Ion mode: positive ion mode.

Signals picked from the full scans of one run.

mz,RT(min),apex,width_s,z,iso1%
691.237,5.88,1.7e1,8,-,-
281.049,5.88,1.7e1,5,-,-
171.148,5.90,1.3e1,9,-,-
155.002,5.92,1.6e1,7,-,-
712.244,5.93,2.2e1,6,-,-
126.968,5.93,1.7e1,10,-,-
811.321,5.93,1.6e1,5,-,-
110.979,5.93,1.0e1,16,-,-
114.961,5.95,2.8e1,12,-,-
149.934,5.97,1.9e1,11,-,-
116.971,5.97,1.5e1,15,-,-
303.133,5.97,1.2e1,9,-,-
122.059,5.99,3.2e1,22,-,-
524.184,5.99,2.8e1,8,-,-
184.923,5.99,2.1e1,27,-,-
733.201,5.99,1.9e1,7,-,-
580.114,5.99,1.6e1,5,-,-
316.097,6.00,3.3e1,4,-,-
589.257,6.00,2.9e1,8,-,-
607.256,6.00,2.6e1,7,-,-
182.081,6.00,2.2e1,7,-,-
123.066,6.00,1.9e1,10,-,-
825.319,6.00,1.6e1,13,-,-
646.225,6.02,3.4e1,7,-,-
108.961,6.02,2.7e1,138,-,-
604.268,6.02,2.4e1,10,-,-
494.179,6.02,1.6e1,9,-,-
500.194,6.02,1.4e1,5,-,-
713.256,6.05,1.7e1,5,-,-
159.964,6.05,1.4e1,15,-,-
155.004,6.05,1.3e1,6,-,-
646.241,6.07,2.9e1,14,-,-
557.174,6.07,1.8e1,6,-,-
841.318,6.07,1.6e1,6,-,-
585.090,6.07,1.3e1,10,-,-
439.191,6.09,2.5e1,7,-,-
527.202,6.09,2.5e1,6,-,-
529.186,6.09,1.4e1,6,-,-
711.247,6.10,3.1e1,9,-,-
335.059,6.10,1.6e1,7,-,-
112.954,6.12,2.0e1,7,-,-
187.921,6.14,3.3e1,15,-,-
615.245,6.14,2.2e1,6,-,-
313.905,6.14,1.2e1,13,-,-
236.931,6.14,9.2e0,6,-,-
126.968,6.16,1.9e1,8,-,-
300.059,6.17,3.3e1,6,-,-
620.260,6.19,2.8e1,6,-,-
528.199,6.19,2.5e1,6,-,-
703.214,6.19,2.1e1,11,-,-
668.256,6.19,1.7e1,8,-,-
450.009,6.19,9.1e0,6,-,-
287.132,6.21,2.9e1,7,-,-
707.202,6.21,2.4e1,6,-,-
140.069,6.21,1.0e1,9,-,-
185.922,6.22,2.0e1,16,-,-
212.089,6.22,1.9e1,5,-,-
124.960,6.22,1.7e1,16,-,-
178.988,6.24,2.6e1,50,-,-
675.279,6.24,2.0e1,10,-,-
855.318,6.24,1.6e1,6,-,-
185.985,6.26,2.0e1,9,-,-
158.002,6.26,1.8e1,24,-,-
102.504,6.26,1.6e1,19,-,-
623.276,6.26,1.3e1,7,-,-
119.959,6.27,2.0e1,23,-,-
267.892,6.27,1.8e1,8,-,-
303.137,6.27,1.7e1,6,-,-
602.113,6.27,1.6e1,8,-,-
301.850,6.27,1.3e1,6,-,-
694.261,6.29,3.4e1,5,-,-
116.970,6.29,1.7e1,15,-,-
524.192,6.31,1.8e1,14,-,-
795.302,6.31,1.8e1,5,-,-
323.108,6.31,1.8e1,9,-,-
159.962,6.31,1.2e1,20,-,-
124.955,6.33,1.5e1,30,-,-
189.924,6.33,1.1e1,17,-,-
157.999,6.34,2.5e1,5,-,-
682.253,6.34,1.9e1,9,-,-
231.048,6.36,2.9e1,7,-,-
108.962,6.36,2.5e1,7,-,-
173.132,6.36,2.0e1,6,-,-
109.063,6.36,1.8e1,5,-,-
392.974,6.36,1.7e1,4,-,-
615.232,6.38,3.7e1,17,-,-
727.260,6.38,3.5e1,8,-,-
541.198,6.38,3.4e1,7,-,-
700.056,6.38,1.3e1,5,-,-
933.258,6.38,1.3e1,8,-,-
697.265,6.39,3.4e1,8,-,-
542.205,6.39,3.2e1,6,-,-
629.244,6.39,3.0e1,10,-,-
630.257,6.39,3.0e1,5,-,-
1142.330,6.39,2.2e1,5,-,-
713.266,6.39,2.0e1,8,-,-
825.304,6.39,1.8e1,9,-,-
243.882,6.39,1.4e1,11,-,-
807.313,6.41,3.1e1,10,-,-
431.060,6.41,3.1e1,6,-,-
482.201,6.41,3.0e1,9,-,-
322.055,6.41,2.7e1,4,-,-
137.095,6.41,2.4e1,4,-,-
567.165,6.41,2.2e1,6,-,-
187.984,6.41,1.9e1,6,-,-
587.249,6.41,1.8e1,7,-,-
650.266,6.43,3.6e1,11,-,-
509.206,6.43,3.5e1,8,-,-
709.252,6.43,3.4e1,15,-,-
396.046,6.43,3.1e1,6,-,-
105.070,6.43,2.9e1,5,-,-
212.091,6.44,2.9e1,7,-,-
135.969,6.44,2.6e1,34,-,-
123.067,6.44,1.8e1,19,-,-
223.988,6.44,1.0e1,14,-,-
124.077,6.46,2.8e1,14,-,-
315.127,6.46,2.1e1,6,-,-
298.855,6.46,1.1e1,6,-,-
112.015,6.48,3.6e1,13,-,-
185.923,6.48,2.7e1,24,-,-
158.004,6.48,1.4e1,24,-,-
153.961,6.51,1.8e1,7,-,-
189.923,6.51,1.4e1,14,-,-
102.960,6.51,1.2e1,7,-,-
100.356,6.51,7.6e0,9,-,-
643.239,6.53,1.4e1,5,-,-
178.987,6.55,3.0e1,33,-,-
181.922,6.55,1.3e1,5,-,-
111.517,6.55,1.3e1,6,-,-
303.128,6.56,2.5e1,10,-,-
184.924,6.56,2.3e1,7,-,-
149.935,6.56,2.1e1,8,-,-
315.137,6.56,1.7e1,7,-,-
241.881,6.56,1.5e1,13,-,-
161.089,6.56,1.0e1,7,-,-
161.969,6.56,7.1e0,8,-,-
109.966,6.58,1.7e1,19,-,-
153.125,6.60,1.3e1,8,-,-
250.869,6.60,8.2e0,9,-,-
184.927,6.61,1.9e1,8,-,-
667.266,6.61,1.9e1,8,-,-
646.238,6.61,1.8e1,8,-,-
654.251,6.61,8.1e0,8,-,-
114.969,6.63,2.9e1,11,-,-
142.988,6.63,2.7e1,23,-,-
528.200,6.63,2.1e1,14,-,-
512.194,6.63,1.3e1,5,-,-
100.958,6.65,2.7e1,33,-,-
108.960,6.65,2.5e1,19,-,-
297.080,6.65,2.0e1,31,-,-
313.904,6.65,1.3e1,8,-,-
601.123,6.67,3.5e1,6,-,-
525.191,6.67,3.2e1,11,-,-
408.986,6.67,2.8e1,10,-,-
600.134,6.67,2.8e1,9,-,-
301.860,6.67,1.2e1,16,-,-
317.053,6.67,1.1e1,7,-,-
672.211,6.67,7.1e0,13,-,-
703.203,6.68,3.1e1,7,-,-
401.040,6.68,3.0e1,6,-,-
108.515,6.68,1.6e1,50,-,-
527.200,6.68,1.2e1,7,-,-
192.141,6.68,1.2e1,10,-,-
680.267,6.70,3.6e1,13,-,-
315.123,6.70,3.2e1,7,-,-
629.247,6.70,2.0e1,7,-,-
209.149,6.70,1.9e1,8,-,-
155.000,6.70,1.7e1,32,-,-
597.127,6.70,1.4e1,10,-,-
102.006,6.70,1.4e1,17,-,-
124.954,6.70,1.4e1,12,-,-
589.277,6.72,2.2e1,16,-,-
181.924,6.72,2.0e1,5,-,-
123.066,6.72,1.8e1,6,-,-
182.079,6.72,1.5e1,6,-,-
122.059,6.73,2.7e1,7,-,-
149.931,6.73,1.7e1,7,-,-
496.198,6.73,1.5e1,12,-,-
142.960,6.73,1.3e1,5,-,-
359.113,6.75,2.5e1,6,-,-
147.935,6.75,2.0e1,18,-,-
597.115,6.75,1.3e1,6,-,-
119.958,6.77,2.4e1,33,-,-
184.923,6.77,2.3e1,7,-,-
130.964,6.79,3.0e1,22,-,-
694.271,6.79,1.3e1,5,-,-
112.958,6.80,3.3e1,40,-,-
675.254,6.80,2.5e1,9,-,-
297.074,6.80,1.9e1,28,-,-
718.238,6.80,9.1e0,9,-,-
187.922,6.82,3.1e1,11,-,-
181.920,6.82,2.0e1,10,-,-
223.063,6.82,1.1e1,5,-,-
142.984,6.84,3.4e1,9,-,-
100.958,6.84,2.6e1,21,-,-
185.982,6.84,2.2e1,15,-,-
189.924,6.84,1.5e1,8,-,-
316.132,6.84,1.4e1,5,-,-
301.110,6.85,1.1e1,7,-,-
215.107,6.87,1.7e1,9,-,-
267.894,6.87,1.5e1,11,-,-
668.256,6.89,1.9e1,10,-,-
951.385,6.89,1.5e1,4,-,-
341.104,6.89,1.1e1,5,-,-
285.120,6.90,3.1e1,7,-,-
917.355,6.90,2.3e1,6,-,-
620.245,6.90,2.1e1,9,-,-
624.727,6.90,1.9e1,8,-,-
118.962,6.90,1.4e1,21,-,-
171.152,6.90,8.1e0,9,-,-
554.202,6.92,3.6e1,7,-,-
181.926,6.92,1.9e1,8,-,-
284.106,6.92,1.5e1,5,-,-
649.734,6.92,1.5e1,5,-,-
118.958,6.92,1.4e1,8,-,-
111.969,6.92,1.3e1,13,-,-
258.885,6.92,1.1e1,8,-,-
140.072,6.92,9.1e0,8,-,-
667.259,6.94,3.0e1,13,-,-
573.258,6.96,2.0e1,9,-,-
680.282,6.97,3.4e1,6,-,-
633.745,6.97,3.3e1,8,-,-
644.237,6.97,2.5e1,7,-,-
313.902,6.97,1.5e1,11,-,-
391.283,6.97,1.0e1,8,-,-
297.080,6.99,2.3e1,29,-,-
585.244,6.99,1.8e1,6,-,-
161.972,6.99,1.1e1,8,-,-
135.968,7.01,2.9e1,18,-,-
304.861,7.01,1.9e1,8,-,-
618.264,7.02,1.4e1,6,-,-
666.271,7.02,1.2e1,7,-,-
243.882,7.04,2.5e1,19,-,-
185.985,7.04,2.0e1,16,-,-
159.965,7.04,1.7e1,16,-,-
543.204,7.04,1.4e1,7,-,-
178.990,7.06,3.0e1,13,-,-
109.969,7.06,1.7e1,37,-,-
103.960,7.06,1.1e1,14,-,-
130.967,7.07,2.8e1,17,-,-
147.940,7.07,2.6e1,11,-,-
620.254,7.09,1.5e1,11,-,-
657.305,7.09,1.1e1,7,-,-
265.856,7.09,9.1e0,5,-,-
114.964,7.11,2.9e1,14,-,-
709.282,7.11,2.1e1,5,-,-
304.850,7.11,1.7e1,15,-,-
189.927,7.11,1.5e1,19,-,-
391.276,7.13,2.0e1,8,-,-
644.228,7.13,1.6e1,10,-,-
652.245,7.13,1.2e1,7,-,-
497.186,7.13,6.1e0,14,-,-
579.153,7.14,1.5e1,6,-,-
487.208,7.14,8.1e0,6,-,-
723.271,7.16,2.7e1,8,-,-
108.959,7.16,2.7e1,8,-,-
635.247,7.16,1.8e1,8,-,-
303.866,7.16,1.6e1,8,-,-
253.848,7.16,7.1e0,5,-,-
205.122,7.18,1.5e1,9,-,-
421.053,7.18,1.5e1,8,-,-
236.941,7.18,1.3e1,10,-,-
587.257,7.18,1.1e1,8,-,-
122.061,7.18,1.0e1,8,-,-
447.766,7.18,6.1e0,13,-,-
215.103,7.19,3.1e1,5,-,-
124.961,7.19,1.8e1,7,-,-
543.195,7.19,1.6e1,11,-,-
173.098,7.19,1.4e1,10,-,-
241.883,7.19,1.4e1,11,-,-
128.030,7.19,1.1e1,37,-,-
281.050,7.21,1.6e1,17,-,-
181.922,7.23,2.0e1,10,-,-
102.009,7.23,8.1e0,8,-,-
440.755,7.23,6.1e0,12,-,-
128.951,7.24,3.1e1,97,-,-
114.967,7.24,2.8e1,13,-,-
126.965,7.24,2.0e1,6,-,-
233.121,7.24,1.9e1,7,-,-
147.954,7.24,1.3e1,11,-,-
113.013,7.24,1.0e1,9,-,-
677.268,7.26,2.6e1,6,-,-
185.981,7.26,2.0e1,26,-,-
101.070,7.28,1.2e1,7,-,-
100.464,7.28,8.8e0,8,-,-
109.513,7.28,8.1e0,18,-,-
174.954,7.28,8.1e0,7,-,-
149.931,7.30,2.4e1,9,-,-
142.959,7.30,1.7e1,9,-,-
112.957,7.31,2.9e1,12,-,-
243.884,7.31,2.5e1,8,-,-
155.002,7.31,2.0e1,15,-,-
153.126,7.31,1.3e1,22,-,-
110.974,7.33,1.5e1,14,-,-
659.241,7.33,1.1e1,8,-,-
111.519,7.35,2.0e1,19,-,-
124.959,7.35,1.3e1,4,-,-
291.886,7.35,9.4e0,20,-,-
108.961,7.36,3.0e1,88,-,-
156.982,7.36,1.8e1,8,-,-
185.924,7.38,2.5e1,34,-,-
130.962,7.38,2.3e1,7,-,-
118.962,7.38,1.5e1,15,-,-
295.887,7.38,1.2e1,8,-,-
202.422,7.38,1.1e1,5,-,-
282.049,7.38,7.1e0,5,-,-
109.513,7.38,6.1e0,10,-,-
133.928,7.38,5.1e0,7,-,-
663.256,7.40,2.6e1,10,-,-
185.985,7.40,2.0e1,11,-,-
231.049,7.40,1.4e1,12,-,-
266.883,7.40,8.9e0,12,-,-
297.076,7.41,2.0e1,10,-,-
631.233,7.41,2.0e1,7,-,-
680.272,7.41,1.4e1,11,-,-
236.939,7.43,1.9e1,7,-,-
189.921,7.43,1.5e1,10,-,-
391.282,7.43,1.4e1,17,-,-
211.425,7.43,1.4e1,13,-,-
179.987,7.43,8.1e0,9,-,-
241.197,7.43,6.1e0,8,-,-
607.241,7.43,4.1e0,8,-,-
241.877,7.45,1.6e1,10,-,-
281.049,7.45,1.3e1,7,-,-
444.749,7.45,5.1e0,8,-,-
155.971,7.47,1.4e1,4,-,-
127.037,7.47,1.0e1,20,-,-
421.035,7.47,8.1e0,8,-,-
182.959,7.48,3.6e1,25,-,-
631.248,7.48,2.7e1,27,-,-
184.924,7.48,2.5e1,40,-,-
712.263,7.48,7.1e0,6,-,-
156.963,7.50,1.1e1,9,-,-
603.252,7.50,8.1e0,7,-,-
100.650,7.50,5.1e0,6,-,-
648.268,7.52,3.5e1,23,1,53
630.251,7.52,2.3e1,9,-,-
118.960,7.52,1.1e1,15,-,-
149.020,7.52,8.1e0,13,-,-
142.987,7.53,2.5e1,6,-,-
697.247,7.53,1.3e1,7,-,-
243.885,7.55,2.6e1,8,-,-
617.257,7.55,2.3e1,16,-,-
116.970,7.55,1.6e1,14,-,-
178.991,7.57,2.8e1,17,-,-
184.927,7.57,2.4e1,6,-,-
157.998,7.57,1.8e1,13,-,-
119.953,7.57,1.7e1,12,-,-
102.009,7.57,8.1e0,7,-,-
693.261,7.58,1.5e1,4,-,-
979.353,7.58,7.9e0,10,-,-
267.899,7.60,1.2e1,6,-,-
174.953,7.60,7.1e0,7,-,-
170.089,7.60,5.9e0,9,-,-
648.263,7.62,1.6e1,8,-,-
110.952,7.62,8.1e0,12,-,-
243.882,7.64,2.9e1,7,-,-
676.240,7.64,2.2e1,9,-,-
102.505,7.64,1.6e1,22,-,-
298.856,7.64,1.4e1,8,-,-
155.969,7.64,1.2e1,11,-,-
114.963,7.65,2.8e1,7,-,-
599.244,7.65,1.6e1,8,-,-
124.960,7.65,1.4e1,13,-,-
236.940,7.65,9.1e0,14,-,-
295.881,7.67,2.0e1,13,-,-
297.082,7.67,1.8e1,18,-,-
106.911,7.67,8.1e0,17,-,-
765.226,7.67,8.1e0,7,-,-
166.951,7.67,5.1e0,7,-,-
236.931,7.69,1.0e1,10,-,-
110.957,7.69,7.2e0,10,-,-
111.517,7.70,1.6e1,6,-,-
293.880,7.70,1.2e1,14,-,-
121.959,7.70,8.1e0,12,-,-
159.964,7.72,2.0e1,16,-,-
102.960,7.72,1.3e1,10,-,-
183.920,7.72,1.2e1,9,-,-
130.964,7.74,2.8e1,9,-,-
284.905,7.74,1.1e1,6,-,-
154.963,7.75,3.0e1,7,-,-
119.960,7.75,2.4e1,15,-,-
128.033,7.75,1.0e1,8,-,-
181.923,7.77,2.2e1,18,-,-
281.053,7.77,1.5e1,10,-,-
183.925,7.77,1.2e1,9,-,-
100.957,7.79,2.9e1,34,-,-
186.985,7.81,3.5e1,14,-,-
665.242,7.84,1.0e1,8,-,-
124.958,7.86,1.6e1,9,-,-
108.514,7.86,1.5e1,12,-,-
161.967,7.86,8.1e0,12,-,-
649.250,7.87,2.6e1,9,-,-
183.921,7.87,1.4e1,10,-,-
158.002,7.89,1.5e1,23,-,-
187.923,7.91,3.6e1,12,-,-
178.990,7.91,2.8e1,50,-,-
185.924,7.91,2.7e1,8,-,-
188.975,7.91,1.2e1,5,-,-
100.227,7.91,1.2e1,8,-,-
